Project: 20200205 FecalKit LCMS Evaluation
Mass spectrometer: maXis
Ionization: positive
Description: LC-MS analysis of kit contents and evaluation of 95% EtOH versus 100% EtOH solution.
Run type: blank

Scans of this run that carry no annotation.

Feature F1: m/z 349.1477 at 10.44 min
<masses>347.1661 293.1239 123.0164 347.2491 90.9462 212.9949 279.0537 80.9160 271.0758 291.1466 176.0191 289.1267 277.1412 209.0014 221.0585 347.1333 224.0978 271.1853 268.0471 191.0666 109.0703 123.0711 315.1378 287.1379 277.0976 163.0465 308.1760 311.0576 148.9637 156.9677 183.0840 280.8867 283.1044 331.1736 291.2156 111.0892</masses>
<heights>100 73 55 44 42 33 32 31 31 31 31 29 27 26 26 26 25 25 25 24 23 23 23 23 21 21 21 21 20 20 20 20 20 19 18 18</heights>

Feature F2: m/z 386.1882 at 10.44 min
<masses>255.1054 123.0175 384.1956 384.2742 183.0447 195.0907 135.0549 184.0418 386.1862 191.0135 327.0254 326.9842 155.0414 327.1356 113.0430 338.3338 273.1028 237.0987 267.0965 124.0593 320.0717 327.1734 107.9420 121.0604 253.1231 310.1196 329.1559 344.1873 122.0359 384.1321 384.1671 238.1066 312.0113 341.9496 383.2019 137.0345</masses>
<heights>100 93 90 82 81 61 58 58 57 55 54 53 52 52 43 43 42 40 38 37 36 36 35 34 34 34 33 33 32 32 32 31 30 30 30 29</heights>

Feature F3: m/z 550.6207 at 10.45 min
<masses>550.6279 298.3348 296.3178 299.3387 222.1099 281.1277 481.2574 223.0807 215.0473 467.2635 291.1098 300.3382 282.1235 274.9236 301.1319 337.1210 547.4399 480.9254 491.2552 226.9307 379.2718 521.2153 412.9754 508.9827 107.0198 110.9777 137.0327 186.0620 273.1238 287.0697 321.0765 349.0891 361.2707 363.1766 493.3285 189.0334</masses>
<heights>100 13 2 2 2 2 1 1 1 1 1 1 1 1 1 1 1 1 1 1 1 1 1 1 1 1 1 1 1 1 1 1 1 1 1 1</heights>

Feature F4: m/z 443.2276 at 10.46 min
<masses>443.2229 441.1974 441.2381 197.0594 80.9160 311.1414 226.9352 90.9473 329.1479 209.0607 123.0142 252.1105 213.0385 427.2347 137.0317 139.0519 211.0769 181.0632 262.9903 303.1426 223.0749 378.1208 163.0471 387.1265 237.1574 311.1725 177.0707 396.2919 95.0230 207.0078 300.1438 357.2001 229.1062 306.8469 239.0714 267.1181</masses>
<heights>100 55 47 35 24 20 19 19 17 17 15 15 14 14 13 13 12 11 11 11 10 10 10 10 10 10 10 10 9 9 9 9 9 9 8 8</heights>

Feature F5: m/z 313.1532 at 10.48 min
<masses>313.1515 311.1369 311.1729 181.0609 137.0307 123.0184 311.0997 137.0685 195.0794 270.2548 247.1405 295.2867 196.0446 247.0694 272.9682 198.1007 182.0650 221.0034 197.0932 253.1210 237.0933 80.9187 158.9527 311.2394 82.0417 183.0413 124.0179 268.8800 170.9801 176.9605 283.1092 311.2897 223.0783 281.0831 198.0637 279.1035</masses>
<heights>100 91 79 47 39 29 20 18 17 16 16 15 15 14 14 14 14 14 13 13 13 12 12 12 12 12 11 11 11 11 11 11 10 10 10 10</heights>

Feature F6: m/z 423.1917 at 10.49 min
<masses>421.2334 123.0139 226.9346 295.1355 421.3164 216.9035 421.2883 124.0628 90.9463 82.9152 221.0993 208.1374 269.0922 138.0384 357.1818 363.2162 133.0782 191.0071 274.1013 153.0667 170.9805 305.1649 194.0331 268.1396 181.0639 229.0732 279.1481 389.2225 185.0314 197.0646 281.1759 286.9530 299.1531 361.1683 97.0363 126.9577</masses>
<heights>100 74 60 59 45 33 33 31 31 29 28 27 26 26 25 25 24 24 23 23 22 22 21 21 21 20 20 20 20 20 20 20 20 20 19 19</heights>

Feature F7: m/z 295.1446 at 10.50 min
<masses>90.9461 226.9338 158.9427 293.1184 293.1635 237.0922 235.1129 238.0934 123.0163 179.0497 293.1997 237.1157 209.0581 159.9477 195.0773 137.0352 227.0094 183.0467 222.0782 255.2758 179.0720 277.1171 165.0673 92.9542 169.0608 163.0540 195.9908 234.1021 222.1121 235.0765 104.9628 96.0604 158.9790 150.0310 192.0875 248.1512</masses>
<heights>100 74 67 33 30 24 23 20 19 17 17 15 15 14 14 12 11 11 10 10 9 9 8 8 8 8 8 8 8 8 7 7 7 7 7 6</heights>

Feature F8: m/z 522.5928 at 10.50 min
<masses>522.5950 90.9449 123.0135 235.1186 453.2079 179.0503 226.9340 231.0434 205.0320 465.2033 298.3358 463.2615 519.2491 385.1569 189.1496 220.0987 181.0637 253.1274 387.3173 217.0658 387.2005 389.1813 275.1107 121.0375 226.8921 351.1495 357.1467 306.2378 319.1438 335.1011 169.0226 217.1014 520.2261 268.9467 279.1086 401.1653</masses>
<heights>100 8 8 7 7 7 7 6 6 6 6 6 5 5 5 5 5 5 5 4 4 4 4 4 4 4 4 4 4 4 4 4 4 4 4 3</heights>

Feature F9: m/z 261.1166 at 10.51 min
<masses>261.1182 90.9471 220.1511 146.9769 154.9466 116.9653 126.0105 124.9976 86.0659 217.0289 104.9623 139.9421 80.9148 137.0384 191.9554 202.9574 133.0350 258.2718 124.0579 194.0909 183.0841 213.9994 245.1353 205.0246 165.1006 228.0964</masses>
<heights>100 8 5 4 4 3 3 3 3 3 3 3 3 3 3 3 3 3 3 3 2 2 2 2 2 1</heights>
